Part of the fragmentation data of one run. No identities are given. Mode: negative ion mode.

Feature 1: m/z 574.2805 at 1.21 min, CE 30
277.2068 69
61.9889 999
45.9920 19

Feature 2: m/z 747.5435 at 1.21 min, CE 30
391.2339 471
325.1940 645
302.2257 829
281.2544 999
281.2435 599

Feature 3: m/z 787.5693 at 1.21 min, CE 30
784.9470 86
751.5854 423
751.5542 677
751.5187 254
747.5159 506
727.5670 999
727.5415 791
724.5045 332
329.2415 112
253.0945 98

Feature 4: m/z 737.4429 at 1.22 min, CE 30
737.4466 999
303.2272 9
275.1982 12

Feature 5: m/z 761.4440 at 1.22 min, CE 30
761.4492 999
737.4426 23

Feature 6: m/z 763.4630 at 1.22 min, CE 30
763.4660 999

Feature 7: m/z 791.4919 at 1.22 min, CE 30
791.5009 999
763.4674 159
717.5418 17

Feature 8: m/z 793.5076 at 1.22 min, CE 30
793.5106 999
791.4955 11

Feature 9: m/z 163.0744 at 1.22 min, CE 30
79.9591 999
61.9904 978

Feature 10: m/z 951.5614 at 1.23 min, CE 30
951.5743 999
948.5273 5
919.5503 98
891.6429 7
863.5519 5
863.4852 29
757.4859 19

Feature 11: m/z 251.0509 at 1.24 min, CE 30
155.0275 13
126.0577 11
65.9985 15
61.9894 999

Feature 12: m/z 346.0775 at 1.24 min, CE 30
196.0625 129
151.9954 539
124.0042 359
113.0202 147
112.0396 999
70.0291 39
65.9987 112
61.9880 326

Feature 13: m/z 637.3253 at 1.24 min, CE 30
593.3132 22
593.2354 999
555.2805 17
513.2382 21
440.1510 19
125.0338 60

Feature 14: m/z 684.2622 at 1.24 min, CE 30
593.2388 63
577.2418 999
61.9885 54

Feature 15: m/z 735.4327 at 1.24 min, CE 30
735.5551 108
735.5204 88
735.4795 41
735.4373 999

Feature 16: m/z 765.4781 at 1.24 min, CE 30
765.4822 999
763.0481 5

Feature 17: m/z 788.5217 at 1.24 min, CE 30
771.5082 999
756.5374 387
756.4912 194
752.5712 172
752.5425 86
750.6102 171
750.5529 514
750.5257 257
738.4970 127
738.4780 170
728.5395 253
714.5103 125
714.4911 125
535.3152 145
510.2264 71
161.0374 60

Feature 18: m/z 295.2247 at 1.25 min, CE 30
277.2177 141
214.9534 620
199.1636 478
161.0445 107
129.0571 577
97.0295 250
96.9625 333
61.9888 999
59.0168 325

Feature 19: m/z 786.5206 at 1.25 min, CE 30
786.5246 999
768.5223 12
750.5510 401
750.4920 7
748.1421 7
736.5496 7
736.4811 7
726.6015 7
726.5440 160
712.4989 11
676.5078 9
570.4783 21
507.2386 8

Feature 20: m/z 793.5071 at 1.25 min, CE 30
793.5119 999

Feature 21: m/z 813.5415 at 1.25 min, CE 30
813.5519 342
793.5660 51
793.5208 176
793.4899 125
754.5620 23
753.5603 383
752.5973 61
752.5646 122
750.5526 76
750.4988 30
739.5085 654
739.4630 30
738.4989 68
61.9888 999

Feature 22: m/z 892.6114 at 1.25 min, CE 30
892.6091 69
818.5714 407
818.5378 44
813.4947 22
813.4567 88
772.5520 128
752.5686 200
750.5372 42
146.9642 37
125.0349 999

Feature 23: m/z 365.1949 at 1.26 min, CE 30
347.2574 999
303.2634 30
271.1945 21
259.2055 21
220.1088 27
209.1555 40
191.1076 23
179.1053 35
175.1102 18
167.1090 14
165.0891 25
155.0692 43
151.1119 18
149.0943 19
141.0908 37
139.0790 26
137.0627 74
127.0767 13
111.0818 15
97.0293 33
83.0530 13
59.0135 15

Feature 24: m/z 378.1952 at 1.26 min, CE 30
378.1918 999
223.0772 14
217.1128 28
209.0591 14
188.0101 13
177.0356 19
177.0261 38
168.0278 16
149.0346 176
142.0505 60
112.0439 20
78.9595 81
65.9976 20

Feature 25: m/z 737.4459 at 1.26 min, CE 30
737.4502 999
735.0823 11
557.4600 6
303.2369 9
179.0579 5

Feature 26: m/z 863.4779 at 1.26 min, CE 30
863.4835 999
737.4750 19
737.4536 67
737.3931 58

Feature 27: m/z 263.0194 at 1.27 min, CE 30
118.9794 999
74.9903 397
42.0004 148

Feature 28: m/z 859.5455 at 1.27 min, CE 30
859.5457 170
810.6371 165
809.6206 363
785.6182 260
785.5851 423
785.5607 999
785.5227 146
784.5645 65
782.5786 97
758.4908 96
750.5388 159
739.5458 95
570.4716 55
349.1977 87
328.2327 147
327.2384 231
61.9873 137
59.0116 27

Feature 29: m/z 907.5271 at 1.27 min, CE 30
907.5146 999
875.5217 268
833.5223 348
785.5690 253
763.4788 333
763.4616 167
750.5330 743
673.3376 78
655.3356 231
651.3694 77
651.3461 154
649.3332 230
631.3317 682
629.3096 378
397.1446 120
397.1299 931
379.1245 323
275.1932 150
251.1960 454
125.0354 320

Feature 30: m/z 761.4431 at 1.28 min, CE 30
761.4508 999
759.0505 7
750.5695 15
750.5441 22
570.4708 8

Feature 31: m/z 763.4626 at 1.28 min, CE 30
763.4652 999

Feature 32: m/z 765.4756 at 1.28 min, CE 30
765.4780 999
763.4686 11

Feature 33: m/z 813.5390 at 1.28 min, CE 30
813.5486 290
765.4910 571
765.4697 999
753.5594 205
752.5461 41
750.5413 82
739.5248 51
739.4958 98
738.4959 14
61.9887 649

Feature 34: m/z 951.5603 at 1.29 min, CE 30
951.5709 999
935.5759 14
919.5438 72
903.5419 13
863.4891 33
705.4166 6

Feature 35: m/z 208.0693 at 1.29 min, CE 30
164.0333 331
139.0559 305
138.0541 759
121.9769 999
120.0181 283
90.0068 368
80.9666 116
79.9586 462
67.0322 106
66.0238 315
65.9974 578
45.9974 263
45.0011 433

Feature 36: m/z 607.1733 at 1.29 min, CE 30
531.1638 999
59.0147 34

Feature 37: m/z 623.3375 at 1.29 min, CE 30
579.2487 400
579.2218 35
327.2294 999
283.2437 110
253.0922 553

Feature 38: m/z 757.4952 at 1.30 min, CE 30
757.4982 999
755.0928 11
521.2845 340
429.2342 9
293.2432 20
253.2156 23
152.9903 8

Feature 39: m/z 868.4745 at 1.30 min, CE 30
809.5160 45
808.6326 34
808.6039 203
808.5302 45
794.5994 101
794.5674 999
794.5060 45
791.5501 89
750.5780 87
750.5540 185
750.5193 98
255.2338 25
125.0364 31
116.9283 142

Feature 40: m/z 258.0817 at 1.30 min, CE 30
161.0545 999
93.0359 759
87.0075 734
61.9883 775

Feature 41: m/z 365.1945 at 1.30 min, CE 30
347.2919 32
347.2572 999
303.2714 25
220.1144 31
205.1208 17
191.1062 25
179.1085 21
161.0961 49
155.0712 84
149.1004 22
141.0929 52
139.0775 38
137.0943 21
137.0596 77
129.0923 20
127.0765 22
122.0458 17
121.0651 22
111.0822 21
99.0435 17
97.0290 39
95.0517 19

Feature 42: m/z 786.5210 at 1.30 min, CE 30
786.5245 999
750.7050 8
750.5494 392
748.5505 6
748.5297 11
748.1599 14
726.5426 30
723.4998 7
570.4971 9

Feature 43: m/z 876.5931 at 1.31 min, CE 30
876.5956 350
846.6014 18
802.5596 34
802.5298 52
786.5555 119
774.5337 287
774.5001 127
772.5389 17
750.6020 33
750.5663 437
750.5434 999
748.1906 33
347.2585 51
325.1977 16
125.0366 14
122.9774 27

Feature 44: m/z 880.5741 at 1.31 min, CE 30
880.5797 179
820.5770 63
806.6017 999
806.5664 62
806.5400 62
750.5738 30
750.5537 422
750.5193 316
699.4922 29
125.0350 61

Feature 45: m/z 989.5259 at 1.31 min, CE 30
989.5303 341
929.5688 110
929.5410 220
929.5105 275
929.4811 37
731.3058 130
673.3412 999
655.3337 31
655.3104 62
397.1327 312
379.1363 234
275.1985 160
240.0571 102
235.0744 37
196.0588 51

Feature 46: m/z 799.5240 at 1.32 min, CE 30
799.5339 567
767.5391 27
753.5048 18
752.5654 67
752.5361 62
751.5214 27
739.5518 53
739.5142 62
739.4703 44
738.5147 18
738.4899 26
736.5281 13
725.5334 301
341.0968 18
303.2287 17
275.1905 32
61.9884 999

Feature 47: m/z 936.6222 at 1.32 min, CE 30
904.5489 999
903.5419 69
876.6321 86
862.6262 73
862.5880 41
862.5181 43
846.6332 58
814.6084 50
774.5289 102
448.3081 40

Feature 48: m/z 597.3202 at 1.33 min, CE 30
301.2172 999
253.0843 224

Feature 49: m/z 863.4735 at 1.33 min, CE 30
863.4808 999
836.5532 22
736.5311 21
466.3207 22
253.2144 12

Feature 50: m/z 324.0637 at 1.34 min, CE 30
148.0391 999
138.0228 689

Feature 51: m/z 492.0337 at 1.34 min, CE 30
256.2314 890
255.2376 999
61.9882 438

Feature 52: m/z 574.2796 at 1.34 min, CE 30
278.2215 167
277.2126 115
276.2003 17
253.0867 37
152.9944 13
61.9886 999

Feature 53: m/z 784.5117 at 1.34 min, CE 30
784.5161 999
751.5338 17
748.5768 59
748.5547 72
748.5250 331
737.5425 34
724.5326 100
568.4914 22
327.2388 22
119.0331 7
89.0240 13
61.9872 7

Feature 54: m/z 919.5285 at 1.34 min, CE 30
919.5292 999
751.5594 33
748.5245 152

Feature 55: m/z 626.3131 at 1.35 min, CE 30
301.2135 400
111.0185 405
61.9878 999

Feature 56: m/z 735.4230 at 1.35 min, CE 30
735.4235 999
137.0583 6

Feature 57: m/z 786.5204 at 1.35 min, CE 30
786.5231 999
750.6141 13
750.5480 525
748.5114 8
726.5510 6
570.5005 6
570.4824 22
179.0552 12

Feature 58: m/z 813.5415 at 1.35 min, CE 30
813.5428 319
786.5483 26
786.5095 42
754.4950 17
753.5476 201
752.5825 26
752.5189 21
750.5428 109
739.5210 55
739.4932 61
61.9886 999

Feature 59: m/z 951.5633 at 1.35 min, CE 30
951.5705 999
948.4656 5
919.5331 98
863.4849 39
722.4135 10
705.4136 7
467.1942 11

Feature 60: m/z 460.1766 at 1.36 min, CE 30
403.2602 433
112.0366 101
61.9899 999

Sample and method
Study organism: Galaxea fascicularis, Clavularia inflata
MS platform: ABI Sciex 6600 TripleTOF
This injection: method: HILIC, negative mode; treatment: control (27 °C); time: 72 h; material: whole coral holobiont; chromatography: HILIC; ACQUITY UPLC BEH Amide (100 x 2.1mm,1.7um)
Dataset: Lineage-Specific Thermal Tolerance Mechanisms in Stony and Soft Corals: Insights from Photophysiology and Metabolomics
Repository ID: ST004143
